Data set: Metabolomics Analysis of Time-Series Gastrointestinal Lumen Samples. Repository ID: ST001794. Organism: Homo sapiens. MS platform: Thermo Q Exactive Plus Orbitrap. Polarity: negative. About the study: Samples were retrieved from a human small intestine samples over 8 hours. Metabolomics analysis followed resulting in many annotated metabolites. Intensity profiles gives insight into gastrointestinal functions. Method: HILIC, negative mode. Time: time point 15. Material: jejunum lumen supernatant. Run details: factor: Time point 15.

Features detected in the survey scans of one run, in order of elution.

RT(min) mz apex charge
1.73 150.0542 5.2e5 -
1.73 461.0313 3.2e5 1
1.73 252.0085 2.2e5 2
1.73 171.0283 2.0e5 -
1.73 79.9558 9.7e4 -
1.73 297.9990 7.9e4 -
1.73 281.0656 7.7e4 -
1.73 85.0313 7.2e4 -
1.73 506.0888 3.9e5 1
1.73 503.0305 3.0e5 -
1.73 423.0740 1.5e5 -
1.73 483.0130 1.4e5 -
1.73 309.9685 9.3e4 -
1.74 258.0066 5.0e5 1
1.74 447.0584 2.7e5 1
1.74 129.0284 1.6e5 -
1.75 65.0129 2.6e5 -
1.75 191.0005 1.3e5 -
1.75 218.9955 2.6e5 -
1.76 186.1120 5.0e5 1
1.77 281.0267 5.0e5 1
1.77 272.0224 3.2e5 -
1.77 228.9433 2.8e5 -
1.77 241.0705 8.3e4 -
1.77 115.0241 7.8e4 -
1.78 140.9843 1.1e5 -
1.78 269.9463 1.0e5 -
1.78 227.9959 8.5e4 -
1.78 267.0110 1.3e5 -
1.79 116.0053 4.5e5 -
1.79 207.0649 1.0e5 -
1.79 214.9276 8.8e4 -
1.79 145.0491 7.8e4 -
1.80 172.0963 5.1e5 1
1.80 377.0685 5.0e5 1
1.80 457.0252 8.9e4 1
1.80 184.0600 8.1e4 -
1.80 228.0085 4.3e5 2
1.80 199.0709 1.5e5 -
1.80 502.0829 9.3e4 1
1.81 103.0383 1.2e5 -
1.81 115.9190 3.2e5 -
1.81 266.0167 1.7e5 -
1.81 317.0864 8.7e4 -
1.81 257.0767 2.7e5 1
1.81 116.9268 2.2e5 -
1.83 103.0384 3.6e5 -
1.84 121.0278 2.3e5 1
1.84 287.0220 1.6e5 2
1.84 235.0599 7.2e4 -
1.84 211.0823 3.1e5 1
1.86 181.0491 6.0e5 1
1.86 335.0760 4.3e5 1
1.86 310.0743 1.3e5 1
1.86 140.9844 1.1e5 -
1.86 173.0188 9.5e4 -
1.86 415.1782 8.7e4 1
1.86 263.9961 7.9e4 -
1.87 144.9218 4.7e5 1
1.87 281.0655 9.0e4 -
1.87 392.0972 7.8e4 -
1.89 93.0442 3.8e5 -
1.90 293.0656 3.6e5 1
1.90 61.9868 3.6e5 -
1.90 84.0074 1.8e5 -
1.90 239.0547 1.1e5 1
1.91 116.9268 2.9e5 -
1.91 201.0390 1.5e5 1
1.91 413.1623 1.0e5 -
1.91 259.0086 1.0e5 -
1.91 185.9610 9.6e4 -
1.92 144.9218 4.8e5 1
1.92 215.0719 3.3e5 1
1.92 202.9639 2.6e5 -
1.92 220.0601 1.6e5 -
1.92 229.0680 1.2e5 -
1.92 149.0410 1.0e5 -
1.92 279.0862 7.7e4 -
1.92 214.0756 7.3e4 -
1.93 171.0258 2.1e5 1
1.94 134.8934 1.4e5 -
1.94 103.0199 1.0e5 -
1.94 103.0422 8.6e4 -
1.94 275.0022 3.6e5 -
1.94 112.9841 3.4e5 -
1.94 193.0489 2.6e5 -
1.94 68.2512 8.5e4 -
1.95 144.9218 5.5e5 -
1.95 275.0110 1.3e5 1
1.95 448.0619 1.3e5 1
1.95 205.0492 7.3e4 -
1.96 190.0494 1.3e5 -
1.96 185.0440 5.1e5 1
1.97 113.0227 1.2e5 -
1.98 185.0665 8.8e4 -
1.99 116.9268 2.8e5 -
1.99 144.9218 5.5e5 -
1.99 169.8324 2.1e5 -
2.00 61.9868 4.3e5 -
2.00 167.8351 2.0e5 -
